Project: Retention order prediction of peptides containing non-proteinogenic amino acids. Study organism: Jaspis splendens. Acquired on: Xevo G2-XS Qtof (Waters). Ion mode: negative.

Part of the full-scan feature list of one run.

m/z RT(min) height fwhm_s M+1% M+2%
199.866 11.19 2.6e2 0 - -
98.939 11.20 3.3e2 4 - -
199.847 11.20 3.7e2 1 - -
234.822 11.20 2.1e2 1 - -
638.147 11.20 2.2e2 2 29 -
714.182 11.20 2.2e2 2 - -
201.860 11.21 5.0e2 1 - -
269.211 11.21 4.5e2 1 - -
184.862 11.21 3.8e2 5 - -
116.939 11.21 2.2e2 0 - -
102.931 11.21 2.4e2 2 - -
202.861 11.22 3.1e2 1 - -
112.989 11.22 3.4e2 1 - -
638.157 11.22 2.5e2 1 - -
637.142 11.23 4.2e2 1 - -
112.984 11.23 4.8e2 5 - -
713.186 11.23 4.2e2 1 - -
271.229 11.23 3.1e2 1 - -
182.986 11.24 2.4e2 2 - -
116.935 11.24 2.9e2 1 - -
714.185 11.24 3.1e2 1 58 -
117.928 11.24 3.1e2 1 - -
228.863 11.24 2.2e2 1 - -
714.197 11.24 2.4e2 1 - -
198.864 11.24 4.4e2 2 - -
637.178 11.24 2.8e2 1 - -
199.847 11.24 2.5e2 2 - -
184.860 11.25 4.1e2 2 - -
713.193 11.25 3.2e2 1 - -
202.856 11.25 2.2e2 2 - -
228.853 11.26 3.7e2 2 - -
925.237 11.26 2.2e2 1 - -
714.183 11.26 3.3e2 1 - -
182.998 11.26 2.9e2 1 - -
199.856 11.26 2.7e2 2 - -
98.943 11.27 3.2e2 1 - -
202.859 11.27 2.7e2 1 - -
714.180 11.27 2.2e2 1 - -
182.988 11.28 2.9e2 3 - -
117.926 11.28 2.2e2 1 - -
184.864 11.29 4.9e2 2 - -
198.861 11.29 4.6e2 1 22 -
199.851 11.29 5.8e2 2 - -
144.937 11.29 2.5e2 1 - -
98.941 11.29 3.1e2 1 - -
713.187 11.29 3.2e2 1 - -
637.156 11.30 4.9e2 1 - -
116.936 11.30 3.2e2 3 - -
228.857 11.30 2.9e2 1 - -
299.266 11.30 4.1e2 1 - -
184.858 11.30 2.9e2 1 - -
234.817 11.30 2.8e2 2 - -
98.938 11.30 4.2e2 3 - -
713.202 11.30 2.4e2 1 - -
102.932 11.31 3.9e2 1 - -
199.852 11.31 3.1e2 1 - -
101.941 11.31 2.1e2 1 - -
99.931 11.31 3.4e2 2 - -
202.856 11.32 2.6e2 1 - -
182.984 11.32 2.3e2 1 - -
228.865 11.32 2.7e2 1 - -
199.856 11.33 3.9e2 1 - -
637.175 11.33 2.2e2 1 - -
713.178 11.33 5.0e2 1 - -
383.705 11.33 2.8e2 1 - -
637.146 11.33 5.2e2 1 - -
115.926 11.33 5.5e2 1 - -
202.852 11.34 3.1e2 1 - -
199.859 11.35 2.7e2 1 - -
112.980 11.35 2.3e2 1 - -
112.989 11.35 4.1e2 1 - -
182.989 11.35 3.1e2 2 - -
713.186 11.36 4.6e2 4 - -
199.842 11.36 2.4e2 1 - -
199.850 11.36 4.2e2 1 - -
202.858 11.36 2.9e2 3 - -
202.863 11.37 2.2e2 1 - -
485.280 11.37 3.0e2 1 - -
184.862 11.37 5.8e2 4 - -
201.853 11.37 5.3e2 2 - -
485.283 11.38 2.6e2 2 - -
199.845 11.38 3.2e2 2 - -
714.174 11.39 2.5e2 1 - -
198.867 11.39 2.7e2 1 - -
228.856 11.40 5.0e2 1 - -
102.936 11.40 2.2e2 1 - -
198.864 11.40 4.6e2 5 - -
199.853 11.41 4.9e2 4 - -
216.855 11.41 2.3e2 1 - -
926.225 11.41 2.2e2 1 - -
99.933 11.41 3.5e2 1 - -
199.848 11.41 4.8e2 3 - -
228.851 11.41 5.2e2 3 - -
714.182 11.41 2.9e2 2 - -
117.929 11.41 2.6e2 1 - -
102.935 11.42 4.4e2 1 - -
116.936 11.42 4.2e2 2 - -
202.858 11.42 3.0e2 3 - -
383.709 11.42 2.4e2 2 - -
638.158 11.42 3.3e2 2 - -
713.210 11.42 2.6e2 3 - -
485.275 11.42 2.4e2 2 - -
115.930 11.45 3.9e2 3 - -
714.195 11.45 3.3e2 2 - -
102.930 11.45 3.2e2 3 - -
182.990 11.45 4.1e2 4 - -
117.925 11.45 2.7e2 2 - -
383.701 11.45 2.6e2 2 - -
637.145 11.45 5.0e2 3 - -
198.871 11.46 3.2e2 1 - -
182.986 11.46 3.3e2 1 - -
112.985 11.46 3.8e2 4 - -
185.864 11.47 2.6e2 1 - -
145.925 11.47 3.2e2 2 - -
182.992 11.48 3.0e2 2 - -
485.281 11.48 3.7e2 2 - -
216.847 11.48 2.3e2 1 - -
201.868 11.48 4.8e2 1 - -
399.703 11.48 2.9e2 1 - -
112.988 11.48 2.7e2 1 - -
117.932 11.49 2.2e2 1 - -
383.712 11.49 4.1e2 1 - -
98.936 11.49 3.3e2 1 - -
202.860 11.49 3.2e2 1 - -
299.257 11.49 2.5e2 0 - -
325.187 11.50 3.0e2 1 - -
182.996 11.50 2.9e2 1 - -
485.276 11.50 2.9e2 1 - -
199.856 11.50 4.2e2 1 - -
144.918 11.50 4.2e2 1 - -
714.197 11.50 2.9e2 0 - -
637.149 11.50 3.7e2 2 - -
117.924 11.50 2.4e2 1 - -
299.266 11.51 3.5e2 0 - -
182.985 11.51 3.3e2 2 - -
485.283 11.51 3.2e2 1 38 -
198.867 11.51 2.5e2 1 - -
637.172 11.51 2.3e2 1 - -
199.848 11.52 4.1e2 2 - -
202.861 11.52 3.4e2 1 - -
112.985 11.52 3.7e2 1 - -
101.930 11.53 3.8e2 1 - -
216.859 11.53 3.8e2 1 - -
182.985 11.53 3.7e2 1 - -
713.190 11.53 2.8e2 1 - -
228.855 11.53 4.9e2 5 - -
144.933 11.53 2.6e2 1 - -
201.867 11.53 3.8e2 1 - -
98.945 11.54 2.2e2 1 - -
199.852 11.54 5.2e2 1 - -
145.927 11.54 2.4e2 2 - -
714.195 11.54 2.2e2 1 - -
102.932 11.54 4.2e2 1 - -
637.139 11.54 2.8e2 1 - -
117.927 11.54 2.4e2 2 - -
115.926 11.54 4.9e2 1 - -
713.179 11.54 3.7e2 4 - -
325.180 11.54 2.3e2 1 - -
383.712 11.55 3.4e2 1 - -
637.148 11.55 5.4e2 2 - -
713.193 11.55 2.2e2 2 - -
384.704 11.55 2.2e2 1 - -
299.260 11.55 2.6e2 1 - -
202.860 11.55 3.7e2 1 - -
383.707 11.55 2.6e2 1 - -
485.276 11.55 3.6e2 1 - -
325.187 11.55 3.6e2 1 - -
198.862 11.56 3.3e2 1 - -
184.871 11.56 3.0e2 2 - -
98.941 11.56 5.0e2 1 - -
198.866 11.56 4.2e2 2 - -
117.926 11.57 2.8e2 2 - -
714.178 11.57 2.4e2 0 - -
102.933 11.57 3.1e2 1 - -
202.864 11.57 2.4e2 1 - -
228.848 11.57 2.2e2 1 - -
485.283 11.58 3.3e2 3 - -
638.159 11.58 2.5e2 1 - -
637.144 11.58 3.0e2 1 - -
98.934 11.58 2.9e2 1 - -
384.708 11.59 3.3e2 1 - -
145.922 11.59 3.9e2 1 - -
713.200 11.59 2.5e2 1 - -
101.938 11.60 5.0e2 1 - -
198.863 11.60 3.9e2 2 - -
383.709 11.60 4.0e2 1 - -
228.863 11.60 2.2e2 1 - -
184.858 11.61 4.5e2 2 - -
102.930 11.61 2.8e2 1 - -
112.984 11.61 4.2e2 1 - -
115.926 11.61 4.0e2 1 - -
184.877 11.62 2.4e2 1 - -
182.985 11.62 3.5e2 1 - -
713.177 11.63 4.2e2 1 - -
637.156 11.63 4.8e2 3 25 -
116.933 11.63 5.9e2 1 - -
383.709 11.63 5.0e2 1 - -
112.988 11.63 3.8e2 1 - -
485.293 11.64 4.2e2 2 30 -
182.988 11.64 3.1e2 3 - -
